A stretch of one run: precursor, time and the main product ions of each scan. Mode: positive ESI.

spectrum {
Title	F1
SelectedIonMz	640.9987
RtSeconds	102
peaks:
126.998;216
171.947;182
245.937;162
274.936;169
288.931;155
337.210;169
344.885;155
367.906;182
393.978;236
401.951;169
432.801;175
476.098;223
549.786;209
585.178;216
601.998;209
602.043;500
622.027;243
641.006;999
}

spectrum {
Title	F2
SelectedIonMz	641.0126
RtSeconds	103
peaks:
228.060;113
233.067;145
243.971;167
252.934;140
274.839;131
278.073;108
285.101;113
287.950;190
352.929;113
374.957;131
375.105;194
411.450;113
470.669;149
556.666;145
561.755;127
598.982;131
602.024;380
641.006;999
}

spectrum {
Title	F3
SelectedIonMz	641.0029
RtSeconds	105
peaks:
210.916;368
238.970;264
245.997;245
269.995;254
332.019;217
337.115;415
344.982;217
351.147;292
438.889;264
471.149;236
479.224;292
498.083;226
537.926;236
574.607;273
583.050;273
585.610;254
602.027;999
622.022;302
}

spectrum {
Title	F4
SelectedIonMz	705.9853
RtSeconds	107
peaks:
246.908;84
273.902;72
355.136;79
398.021;84
435.972;72
480.935;82
530.913;89
558.372;74
560.910;89
588.844;97
602.027;143
603.059;74
604.468;66
643.942;130
644.009;999
645.003;84
685.969;69
705.981;365
}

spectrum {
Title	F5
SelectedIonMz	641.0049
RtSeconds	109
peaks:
165.946;302
242.913;207
246.918;198
257.075;217
262.975;198
309.952;189
310.893;217
328.051;264
330.982;217
362.836;189
373.924;189
456.022;254
484.450;226
565.927;254
582.013;264
602.024;980
625.910;198
641.009;999
}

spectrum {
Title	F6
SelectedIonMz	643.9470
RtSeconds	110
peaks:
243.930;222
248.966;357
300.018;254
309.942;246
362.356;254
409.048;270
439.303;222
457.067;254
465.136;341
479.969;198
497.169;214
542.001;206
562.005;238
602.013;595
603.002;198
639.700;270
640.897;460
641.007;999
}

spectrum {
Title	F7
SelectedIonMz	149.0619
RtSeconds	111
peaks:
105.008;75
105.033;215
121.063;59
122.020;55
124.030;73
130.007;41
130.087;41
132.004;185
134.146;53
138.059;66
143.995;37
149.059;999
}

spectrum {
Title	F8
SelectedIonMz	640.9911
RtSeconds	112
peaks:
204.979;216
276.986;258
334.087;381
373.971;402
394.024;247
437.431;299
447.151;258
456.988;237
507.925;227
509.437;278
534.952;288
562.014;268
602.000;484
602.039;288
603.041;330
622.039;330
623.031;227
641.000;999
}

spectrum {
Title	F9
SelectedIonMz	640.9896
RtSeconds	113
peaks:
74.918;378
244.910;351
296.969;540
397.976;419
496.931;419
518.017;338
542.010;459
563.486;446
566.885;365
576.971;446
589.851;526
599.111;392
600.025;365
602.001;999
602.043;635
603.050;405
606.599;338
637.983;351
}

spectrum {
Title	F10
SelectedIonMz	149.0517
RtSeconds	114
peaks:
87.970;235
99.045;338
113.095;323
117.041;308
122.022;279
128.018;426
130.081;367
132.005;999
137.040;456
}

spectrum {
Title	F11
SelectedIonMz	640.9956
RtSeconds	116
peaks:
176.076;287
186.958;253
262.087;321
319.008;390
335.159;356
336.938;287
339.994;253
351.960;310
374.886;276
387.266;264
396.000;264
521.377;299
526.916;344
594.195;276
599.942;287
602.019;999
622.031;379
641.001;999
}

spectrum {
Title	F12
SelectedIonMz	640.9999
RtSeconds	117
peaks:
216.994;149
229.920;143
240.961;149
346.895;136
365.922;223
477.992;161
504.119;217
521.184;161
530.161;155
539.979;155
555.727;174
571.862;130
595.957;168
601.414;143
602.028;999
604.027;236
624.287;180
640.999;832
}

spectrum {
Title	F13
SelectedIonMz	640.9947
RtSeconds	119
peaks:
111.029;381
248.944;315
301.065;342
357.225;302
360.890;302
373.238;329
431.983;381
440.937;329
455.987;315
469.186;381
519.999;315
535.782;460
567.962;460
579.023;355
582.014;500
602.015;999
615.269;329
617.961;355
}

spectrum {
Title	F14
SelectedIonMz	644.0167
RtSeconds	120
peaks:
112.991;32
148.086;26
269.928;40
294.946;22
318.988;29
337.107;41
368.979;25
421.474;25
540.013;49
555.339;28
581.293;29
602.025;122
603.029;31
605.355;33
640.967;49
641.008;168
642.292;26
644.009;999
}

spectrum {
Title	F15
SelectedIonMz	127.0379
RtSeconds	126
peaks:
84.959;703
100.076;63
102.970;57
104.966;66
120.982;57
127.038;999
}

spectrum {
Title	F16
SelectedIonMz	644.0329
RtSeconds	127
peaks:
147.071;146
292.007;111
293.077;154
356.931;118
405.934;126
414.220;111
419.707;122
427.038;107
443.016;122
467.401;111
540.019;122
562.502;134
567.194;114
589.885;154
602.023;332
620.443;174
641.000;999
641.506;434
}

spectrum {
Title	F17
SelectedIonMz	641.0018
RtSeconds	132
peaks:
80.953;308
165.980;255
203.023;255
244.941;404
254.923;308
270.937;308
280.011;287
293.011;287
305.137;266
331.947;340
438.270;276
440.423;319
458.659;351
497.041;276
500.486;319
554.082;276
562.027;329
602.029;999
}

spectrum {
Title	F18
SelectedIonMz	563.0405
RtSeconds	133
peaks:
138.056;86
234.133;86
257.036;89
291.940;78
293.011;999
293.984;78
294.022;92
295.002;89
296.010;76
300.018;103
308.065;70
311.024;159
409.128;73
429.202;95
447.970;81
470.756;111
540.006;70
540.493;100
}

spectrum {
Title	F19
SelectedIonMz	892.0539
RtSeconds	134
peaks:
156.011;144
271.031;445
272.040;94
273.024;47
363.018;31
393.977;42
457.990;38
540.009;68
622.030;999
623.025;98
}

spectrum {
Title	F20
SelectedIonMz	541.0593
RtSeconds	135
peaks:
116.030;44
146.078;44
156.012;324
157.013;159
201.039;44
239.018;42
261.068;54
271.029;999
272.030;145
273.028;44
293.012;44
294.063;42
345.011;47
385.925;51
423.003;42
448.790;54
466.918;65
503.984;51
}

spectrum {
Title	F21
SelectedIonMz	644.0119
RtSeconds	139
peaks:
86.096;17
245.935;19
262.051;25
307.983;17
332.180;30
381.111;29
519.135;18
527.925;18
583.362;17
602.018;36
603.030;27
626.587;17
638.546;17
641.006;103
641.363;20
641.513;27
641.819;20
644.012;999
}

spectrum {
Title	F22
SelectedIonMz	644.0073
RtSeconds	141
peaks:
149.057;32
167.032;29
373.985;39
393.037;31
408.039;40
424.432;37
435.963;31
458.837;37
514.980;36
562.003;43
584.024;34
602.025;74
603.014;40
640.999;105
641.499;70
641.714;36
642.004;35
644.012;999
}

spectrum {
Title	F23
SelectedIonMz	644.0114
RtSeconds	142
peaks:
199.087;28
227.903;27
247.927;28
308.053;24
332.016;35
332.358;36
422.227;22
435.971;25
437.270;22
462.143;22
549.990;25
552.472;23
582.027;28
602.028;123
603.047;33
641.009;218
641.505;111
644.013;999
}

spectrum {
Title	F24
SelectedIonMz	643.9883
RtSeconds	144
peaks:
198.014;167
226.948;160
234.014;197
245.917;160
247.942;290
285.959;191
290.815;179
337.098;197
373.965;241
402.932;167
464.028;191
602.013;364
616.491;197
624.928;179
640.995;999
641.410;265
641.509;549
642.140;191
}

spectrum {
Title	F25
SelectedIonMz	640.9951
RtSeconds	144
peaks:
126.054;255
149.059;214
327.009;200
370.911;317
391.968;289
507.873;186
540.026;227
541.086;200
561.997;400
567.443;193
582.017;220
583.021;186
593.576;207
602.016;834
603.021;193
604.058;241
621.017;193
640.999;999
}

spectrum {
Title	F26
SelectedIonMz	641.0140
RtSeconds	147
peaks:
160.926;212
183.957;194
212.971;188
214.996;194
244.918;170
285.182;170
301.063;182
306.860;236
331.216;236
337.071;212
351.974;188
440.049;164
449.977;164
517.261;351
537.941;194
587.636;176
602.030;442
641.011;999
}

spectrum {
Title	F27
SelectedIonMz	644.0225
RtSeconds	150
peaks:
167.113;263
178.996;188
293.941;233
326.075;233
331.078;210
350.026;233
383.040;233
390.103;188
439.113;210
499.988;188
550.120;210
575.954;210
597.959;346
602.015;608
602.276;188
603.011;195
641.013;999
642.001;481
}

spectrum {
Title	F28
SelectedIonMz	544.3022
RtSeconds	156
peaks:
174.113;266
177.059;74
206.120;521
207.117;88
207.923;77
262.035;77
276.183;102
277.194;102
307.031;80
322.163;80
337.112;91
354.119;93
380.109;80
411.186;82
425.244;99
459.260;96
500.469;82
544.303;999
}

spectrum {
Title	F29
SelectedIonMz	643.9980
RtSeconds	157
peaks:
147.063;239
177.062;209
200.886;186
232.012;209
324.967;194
332.954;224
443.951;209
465.424;261
518.047;216
518.590;306
571.213;231
573.065;216
582.019;216
602.035;671
622.014;201
640.994;999
641.494;343
642.253;209
}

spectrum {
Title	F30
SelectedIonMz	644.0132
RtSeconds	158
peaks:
169.045;36
190.976;34
250.964;32
260.077;34
265.907;34
340.193;37
376.872;34
463.216;36
498.188;50
512.968;34
531.542;33
539.774;37
562.010;34
602.928;34
628.286;36
641.007;104
641.099;36
644.013;999
}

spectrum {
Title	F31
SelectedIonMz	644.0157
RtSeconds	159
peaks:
130.064;20
167.119;23
197.126;23
199.107;21
297.933;26
325.140;22
329.095;23
455.983;41
465.916;25
498.745;22
539.030;23
601.955;24
602.024;102
637.988;21
641.011;138
641.509;50
641.995;22
644.015;999
}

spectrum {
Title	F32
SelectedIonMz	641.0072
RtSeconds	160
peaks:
164.956;325
167.995;325
228.047;325
239.925;337
304.001;301
312.926;313
369.952;325
403.462;313
405.401;301
427.188;349
454.033;409
475.867;337
516.990;518
522.008;397
562.005;421
565.497;349
602.026;999
622.038;518
}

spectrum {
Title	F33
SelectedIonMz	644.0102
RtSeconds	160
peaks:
157.134;40
204.970;44
297.861;44
337.109;61
358.318;44
490.068;46
498.005;41
538.025;55
551.666;47
562.002;40
602.009;59
603.023;56
637.976;40
641.002;202
641.449;61
641.503;55
642.003;70
644.006;999
}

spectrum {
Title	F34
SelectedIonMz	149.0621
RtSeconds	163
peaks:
105.033;309
122.073;46
125.000;49
149.060;999
}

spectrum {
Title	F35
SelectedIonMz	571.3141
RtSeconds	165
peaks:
145.026;103
201.009;118
204.089;79
257.056;82
346.013;103
356.062;88
386.984;91
405.254;121
427.252;88
429.008;100
442.261;79
468.079;103
491.065;85
495.991;94
515.978;97
569.314;999
569.759;88
571.314;515
}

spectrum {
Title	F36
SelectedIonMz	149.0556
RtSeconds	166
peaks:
80.996;999
93.895;749
105.043;346
121.096;577
122.019;538
126.968;442
126.999;519
132.104;346
}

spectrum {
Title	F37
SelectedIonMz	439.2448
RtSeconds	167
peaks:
119.051;229
147.044;999
148.088;111
169.098;92
204.102;683
205.105;116
206.119;281
240.126;108
274.191;162
275.176;97
276.173;89
292.198;802
293.203;116
294.221;86
304.189;86
387.667;111
436.757;92
439.243;559
}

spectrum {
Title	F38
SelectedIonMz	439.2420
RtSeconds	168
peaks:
119.048;109
147.045;999
148.051;69
203.119;115
204.102;515
206.118;301
221.127;138
246.215;63
274.197;79
275.176;340
276.182;83
292.205;772
293.207;135
318.182;89
359.055;69
421.210;67
421.482;87
439.238;388
}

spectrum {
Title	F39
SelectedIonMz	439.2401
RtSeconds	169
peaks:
82.941;202
147.043;664
201.010;162
204.104;999
220.131;162
239.170;162
275.169;341
276.169;260
280.116;196
292.203;820
293.208;300
309.080;179
309.937;173
371.227;185
373.026;266
391.021;214
398.074;167
439.236;549
}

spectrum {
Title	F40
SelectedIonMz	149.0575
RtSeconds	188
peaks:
105.033;89
114.093;54
122.023;83
128.022;98
130.004;65
131.004;92
149.060;999
}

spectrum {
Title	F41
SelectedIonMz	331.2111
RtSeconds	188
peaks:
105.059;68
125.063;73
149.060;680
150.073;93
158.099;64
187.002;55
204.027;61
223.072;75
238.038;55
240.152;64
245.044;57
261.141;61
270.932;66
298.735;59
307.206;68
314.928;68
329.158;66
331.209;999
}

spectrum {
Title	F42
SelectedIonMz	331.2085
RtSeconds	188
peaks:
139.079;52
149.058;575
150.064;78
151.040;48
167.111;53
199.111;29
221.976;35
271.045;34
272.136;29
272.982;31
283.112;38
291.983;31
306.902;29
308.004;32
320.676;31
326.921;50
329.198;217
331.209;999
}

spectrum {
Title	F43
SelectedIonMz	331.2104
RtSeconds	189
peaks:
81.071;23
105.030;15
133.033;21
147.116;18
149.058;216
150.061;51
153.051;19
159.012;21
205.998;15
228.170;31
242.985;18
282.905;21
288.971;21
311.087;27
329.080;31
329.134;19
329.196;135
331.210;999
}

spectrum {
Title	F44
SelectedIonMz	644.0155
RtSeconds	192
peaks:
135.006;33
208.081;38
281.069;32
331.954;33
394.024;33
461.974;29
521.967;33
527.039;35
572.605;43
602.015;52
609.082;34
622.034;55
623.123;38
631.015;49
641.011;181
641.336;29
641.510;40
644.011;999
}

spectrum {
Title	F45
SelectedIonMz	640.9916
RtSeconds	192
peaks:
102.881;453
207.068;999
332.133;421
332.962;437
376.342;453
381.708;640
450.079;624
455.210;578
462.288;468
493.452;421
553.312;546
594.975;609
602.015;640
621.154;468
622.028;702
623.024;609
639.347;453
640.997;702
}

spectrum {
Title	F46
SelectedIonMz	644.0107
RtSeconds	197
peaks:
163.111;56
221.996;49
233.173;49
279.009;61
296.992;52
307.997;80
349.137;63
352.948;60
481.003;58
534.027;52
540.011;76
564.147;54
602.022;119
603.007;63
626.235;52
641.014;98
642.276;56
644.009;999
}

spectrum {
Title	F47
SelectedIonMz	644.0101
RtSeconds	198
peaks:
214.081;63
222.064;73
283.145;63
283.208;68
315.083;87
341.982;71
342.169;68
399.083;66
431.518;76
444.215;84
501.232;84
581.118;81
602.021;280
609.080;71
641.441;105
642.160;68
642.510;73
644.010;999
}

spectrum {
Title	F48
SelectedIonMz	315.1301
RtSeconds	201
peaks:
80.947;41
82.944;39
100.112;50
105.035;94
125.103;41
149.059;999
150.063;176
166.094;69
202.131;37
206.958;57
213.001;60
231.132;48
245.042;101
257.103;50
264.885;41
266.973;41
313.134;62
}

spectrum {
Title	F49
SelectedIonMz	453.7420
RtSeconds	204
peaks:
75.045;220
112.045;100
140.065;96
159.999;106
184.922;103
253.198;103
271.135;93
273.119;100
297.132;141
305.152;103
306.098;103
333.932;117
378.186;130
388.941;100
414.338;240
415.343;100
451.738;134
453.748;999
}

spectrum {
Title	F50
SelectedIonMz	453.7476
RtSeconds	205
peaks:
85.028;116
126.126;98
147.068;199
180.965;80
251.109;93
283.112;83
311.919;85
315.126;80
326.997;88
330.834;96
382.182;106
383.046;140
386.982;83
414.335;292
415.342;114
426.484;78
445.727;80
453.745;999
}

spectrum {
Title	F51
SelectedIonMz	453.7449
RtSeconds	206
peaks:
75.043;40
97.028;37
109.099;35
123.114;37
170.085;40
187.147;38
254.193;37
282.016;48
286.082;45
339.132;42
351.983;40
371.006;42
382.186;73
414.336;234
419.082;37
449.867;48
451.200;49
453.746;999
}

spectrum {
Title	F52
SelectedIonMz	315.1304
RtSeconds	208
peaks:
95.087;55
105.026;55
105.048;50
119.087;79
149.030;103
149.056;999
173.082;48
183.091;89
189.005;60
195.031;48
199.120;50
220.898;58
225.136;58
226.116;50
248.898;53
260.987;74
276.055;62
313.233;60
}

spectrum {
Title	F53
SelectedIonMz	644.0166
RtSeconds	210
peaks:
236.129;69
301.160;65
303.139;74
306.995;65
342.410;72
373.374;74
413.184;62
444.202;74
494.286;72
524.665;74
554.187;69
560.477;78
602.025;155
641.006;69
641.367;69
641.512;74
642.295;72
644.014;999
}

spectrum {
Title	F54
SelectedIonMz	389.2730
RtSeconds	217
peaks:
93.067;162
151.111;91
171.114;135
173.136;144
175.116;91
223.119;100
246.120;123
253.113;100
280.218;112
335.238;118
336.237;100
353.246;279
354.250;109
355.251;129
359.029;100
371.255;261
372.264;188
387.233;999
}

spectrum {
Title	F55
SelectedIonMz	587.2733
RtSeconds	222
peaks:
136.080;44
164.071;64
165.075;31
211.121;32
265.132;36
343.164;999
344.168;153
345.178;30
464.223;36
466.239;42
587.268;50
}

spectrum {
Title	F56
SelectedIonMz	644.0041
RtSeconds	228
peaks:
278.976;136
380.303;71
399.954;66
444.379;106
450.991;66
492.545;87
496.909;68
500.046;101
505.241;75
537.590;75
550.211;80
602.030;71
609.334;68
609.467;66
617.958;68
621.082;75
641.005;214
644.009;999
}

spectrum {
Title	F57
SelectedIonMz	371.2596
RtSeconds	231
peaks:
177.134;469
195.133;484
212.979;515
234.096;530
247.936;469
259.108;545
299.314;484
309.950;590
328.998;696
339.006;787
339.657;605
348.004;515
349.004;772
350.010;802
353.193;560
353.245;908
358.009;878
371.254;999
}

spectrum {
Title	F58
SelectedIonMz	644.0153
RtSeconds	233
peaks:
152.037;62
161.130;69
207.036;55
256.992;64
296.968;64
322.187;64
396.296;55
437.979;69
448.911;60
479.025;64
500.988;64
524.899;119
534.327;57
580.273;75
585.826;64
629.267;66
640.998;71
644.014;999
}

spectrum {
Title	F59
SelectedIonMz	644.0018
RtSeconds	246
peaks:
129.106;89
222.098;66
288.910;84
297.746;68
313.122;68
420.494;77
448.157;68
448.324;66
522.014;77
537.746;70
592.381;91
602.021;108
603.032;134
606.931;73
618.302;70
640.829;80
640.991;68
644.007;999
}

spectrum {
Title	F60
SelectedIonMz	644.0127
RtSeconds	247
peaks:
86.097;99
213.165;55
238.042;58
286.325;55
288.921;51
298.025;53
330.155;55
337.107;57
369.163;57
432.917;57
580.827;53
590.571;49
599.282;80
602.029;91
622.015;66
641.018;55
641.707;55
644.013;999
}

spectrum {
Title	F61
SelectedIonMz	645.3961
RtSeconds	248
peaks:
127.041;614
131.007;371
188.922;557
197.050;428
263.038;442
277.076;414
297.110;328
301.009;328
326.273;514
417.041;414
434.038;456
453.145;357
473.518;414
488.592;385
515.491;342
530.626;385
595.977;442
645.397;999
}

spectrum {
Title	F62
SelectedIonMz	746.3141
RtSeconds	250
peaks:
258.846;72
273.024;72
278.034;102
280.118;77
297.124;551
298.130;168
435.110;79
437.207;87
490.285;74
583.258;999
583.318;79
584.185;81
584.268;351
686.856;81
693.268;77
727.292;100
742.204;96
746.306;366
}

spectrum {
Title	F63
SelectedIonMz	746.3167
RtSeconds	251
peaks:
175.033;95
297.121;660
351.158;87
355.257;87
425.464;97
442.184;95
448.190;92
450.198;105
556.260;92
567.022;95
583.253;999
584.269;352
622.026;108
643.981;92
690.466;108
705.986;87
726.221;84
746.312;237
}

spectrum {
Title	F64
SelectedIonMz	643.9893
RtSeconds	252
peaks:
165.039;315
173.141;413
183.030;445
255.115;380
285.994;326
301.848;347
332.174;293
387.087;337
401.235;500
412.942;304
431.321;358
481.241;347
517.996;315
529.229;358
533.022;337
608.703;304
641.006;999
642.339;358
}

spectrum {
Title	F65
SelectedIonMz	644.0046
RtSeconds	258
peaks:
185.040;92
190.176;117
199.141;92
222.999;86
237.024;82
273.938;89
309.956;92
319.976;98
327.137;146
413.312;146
474.700;92
483.923;82
555.757;86
578.979;82
620.033;95
637.305;86
641.009;254
644.009;999
}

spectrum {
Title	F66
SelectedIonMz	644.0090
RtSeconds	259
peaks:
123.044;57
241.000;99
275.114;64
278.174;62
295.983;60
327.303;64
342.113;67
365.040;92
433.094;57
545.049;80
576.577;67
604.020;62
632.832;73
633.904;67
641.020;186
641.440;64
642.374;101
644.007;999
}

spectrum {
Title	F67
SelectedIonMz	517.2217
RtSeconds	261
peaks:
140.988;66
141.066;74
142.939;999
160.946;94
204.107;69
216.971;80
241.169;74
249.932;66
298.996;77
333.137;66
337.270;63
357.407;72
382.876;85
416.160;80
442.484;63
466.155;80
515.298;88
517.221;366
}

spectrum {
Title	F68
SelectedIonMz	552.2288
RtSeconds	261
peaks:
175.034;126
257.224;124
395.231;416
396.230;252
413.195;105
413.237;706
414.245;250
431.247;236
432.243;126
493.193;293
494.190;129
495.193;121
511.207;322
512.205;180
529.211;999
530.214;277
531.207;228
531.242;110
}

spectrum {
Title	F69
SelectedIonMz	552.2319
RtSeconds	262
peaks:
251.095;67
325.173;46
395.229;198
396.227;69
411.220;49
413.236;310
414.242;153
431.242;206
449.254;67
492.447;47
493.199;216
511.194;111
512.217;136
513.228;49
529.215;999
530.219;203
531.220;114
547.216;50
}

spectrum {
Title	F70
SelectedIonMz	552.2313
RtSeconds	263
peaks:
159.078;55
383.086;51
395.226;261
411.221;52
413.238;536
414.237;192
431.237;135
432.249;124
449.263;108
487.915;55
493.195;262
494.196;79
511.208;397
513.197;63
529.153;81
529.218;999
530.214;165
552.234;60
}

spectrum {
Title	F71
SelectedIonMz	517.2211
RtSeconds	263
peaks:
140.068;120
142.938;999
160.951;112
162.120;84
280.924;98
302.250;87
314.859;73
317.059;84
322.894;79
323.076;68
357.292;133
364.256;68
379.050;87
382.282;95
383.894;84
442.165;82
477.749;112
517.221;550
}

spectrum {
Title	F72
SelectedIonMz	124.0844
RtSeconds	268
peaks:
83.061;53
84.947;40
99.948;47
102.944;53
124.086;999
}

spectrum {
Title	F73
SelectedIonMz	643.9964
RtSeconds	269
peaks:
147.037;482
161.127;500
195.041;500
198.914;500
211.149;535
224.953;464
275.192;500
300.138;446
324.963;571
434.772;464
466.239;606
482.063;571
492.660;571
508.065;446
517.852;446
557.047;696
601.981;500
640.998;999
}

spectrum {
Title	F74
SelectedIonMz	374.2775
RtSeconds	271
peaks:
145.101;103
159.116;95
183.117;39
185.133;66
211.150;43
213.163;81
227.180;69
239.179;109
245.153;44
247.170;69
254.204;100
273.185;43
319.244;54
337.255;59
355.263;999
356.267;359
357.277;51
374.278;144
}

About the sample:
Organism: Homo sapiens
Instrument: impact
Run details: material: feces; method: C18 reverse phase, ESI positive, Maxis Impact HD; clinical group: healthy; extract: ethanol-water (9:1); time: day 24
Project: Malawi Legume Study
Tags: Stool, metabolomics
